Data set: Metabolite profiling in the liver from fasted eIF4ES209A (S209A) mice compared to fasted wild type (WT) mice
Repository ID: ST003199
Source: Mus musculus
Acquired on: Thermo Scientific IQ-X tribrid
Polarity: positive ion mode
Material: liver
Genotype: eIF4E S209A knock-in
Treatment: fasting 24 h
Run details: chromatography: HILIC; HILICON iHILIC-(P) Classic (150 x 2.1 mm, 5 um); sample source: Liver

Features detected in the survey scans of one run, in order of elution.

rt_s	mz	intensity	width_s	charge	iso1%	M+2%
529	126.103	1.7e5	14	-	-	-
529	304.080	4.3e4	8	-	-	-
531	232.141	1.5e5	9	-	-	-
531	376.107	6.4e4	9	-	-	-
531	109.076	4.4e4	79	-	-	-
531	204.134	3.3e4	13	-	-	-
534	305.146	4.3e5	9	1	11	-
534	357.124	1.5e5	19	1	15	-
534	290.160	7.1e4	8	-	-	-
534	160.133	6.9e4	8	-	-	-
534	293.114	5.1e4	14	1	24	-
536	290.135	9.1e4	9	1	20	-
536	424.133	8.5e4	9	-	-	-
536	330.074	5.6e4	13	-	-	-
536	278.081	5.2e4	13	-	-	-
536	312.102	4.4e4	17	-	-	-
536	304.118	3.0e4	8	-	-	-
537	109.028	1.8e5	9	-	-	-
537	223.075	1.3e5	13	-	-	-
537	324.130	7.6e4	8	-	-	-
537	562.156	5.8e4	11	-	-	-
537	283.019	5.2e4	6	-	-	-
537	720.577	5.1e4	14	-	-	-
537	127.073	5.0e4	22	-	-	-
537	720.477	4.3e4	9	-	-	-
537	800.529	3.7e4	14	-	-	-
537	800.752	3.6e4	9	-	-	-
537	720.677	3.3e4	11	-	-	-
537	139.050	3.2e4	77	-	-	-
539	338.077	7.0e4	9	-	-	-
539	302.124	4.8e4	8	-	-	-
539	166.072	3.5e4	13	-	-	-
540	336.112	5.0e4	8	-	-	-
542	285.121	1.0e5	8	-	-	-
544	559.159	4.6e5	13	1	18	-
544	146.980	4.5e5	80	-	-	-
544	895.561	2.6e5	11	-	-	-
544	814.147	2.5e5	6	-	-	-
544	895.260	2.5e5	8	2	74	-
544	234.077	2.5e5	16	-	-	-
544	190.108	2.5e5	27	1	13	-
544	895.461	2.3e5	6	-	-	-
544	219.134	2.2e5	6	-	-	-
544	814.238	2.2e5	6	-	-	-
544	207.124	2.2e5	36	-	-	-
544	112.087	2.1e5	19	-	-	-
544	191.066	1.8e5	8	-	-	-
544	814.056	1.7e5	9	-	-	-
544	346.042	1.6e5	8	-	-	-
544	318.203	1.6e5	8	-	-	-
544	353.135	1.5e5	8	-	-	-
544	813.965	1.5e5	6	-	-	-
544	202.180	1.4e5	25	-	-	-
544	400.245	1.4e5	14	-	-	-
544	194.154	1.4e5	23	-	-	-
544	250.119	1.3e5	25	-	-	-
544	128.071	1.3e5	22	-	-	-
544	169.134	1.3e5	62	-	-	-
544	814.421	1.3e5	8	-	-	-
544	214.100	1.3e5	16	-	-	-
544	239.139	1.3e5	62	-	-	-
544	198.124	1.2e5	13	-	-	-
544	144.102	1.2e5	6	-	-	-
544	212.165	1.2e5	64	-	-	-
544	895.360	1.1e5	6	-	-	-
544	170.093	1.1e5	14	-	-	-
544	250.051	1.0e5	9	-	-	-
544	365.208	1.0e5	20	-	-	-
544	185.627	9.8e4	25	-	-	-
544	212.105	9.3e4	13	-	-	-
544	746.386	8.9e4	6	-	-	-
544	228.134	8.7e4	6	-	-	-
544	746.303	8.5e4	11	-	-	-
544	785.194	8.4e4	9	-	-	-
544	318.130	8.1e4	13	-	-	-
544	423.184	7.9e4	5	-	-	-
544	814.511	7.8e4	8	-	-	-
544	257.150	7.6e4	22	-	-	-
544	97.040	7.5e4	23	-	-	-
544	288.254	7.4e4	25	-	-	-
544	83.086	7.2e4	11	-	-	-
544	720.376	7.1e4	16	-	-	-
544	310.202	7.0e4	54	-	-	-
544	334.096	6.9e4	8	-	-	-
544	519.180	6.8e4	9	-	-	-
544	97.991	6.8e4	17	-	-	-
544	123.964	6.8e4	50	-	-	-
544	227.184	6.7e4	16	-	-	-
544	194.118	6.6e4	23	-	-	-
544	372.320	6.5e4	6	-	-	-
544	279.094	6.5e4	76	-	-	-
544	269.108	6.5e4	23	-	-	-
544	114.091	6.4e4	22	-	-	-
544	746.220	6.4e4	6	-	-	-
544	198.209	6.3e4	6	-	-	-
544	187.108	6.2e4	22	-	-	-
544	149.023	6.2e4	62	-	-	-
544	169.097	6.2e4	19	-	-	-
544	103.956	6.2e4	61	-	-	-
544	111.092	6.2e4	85	-	-	-
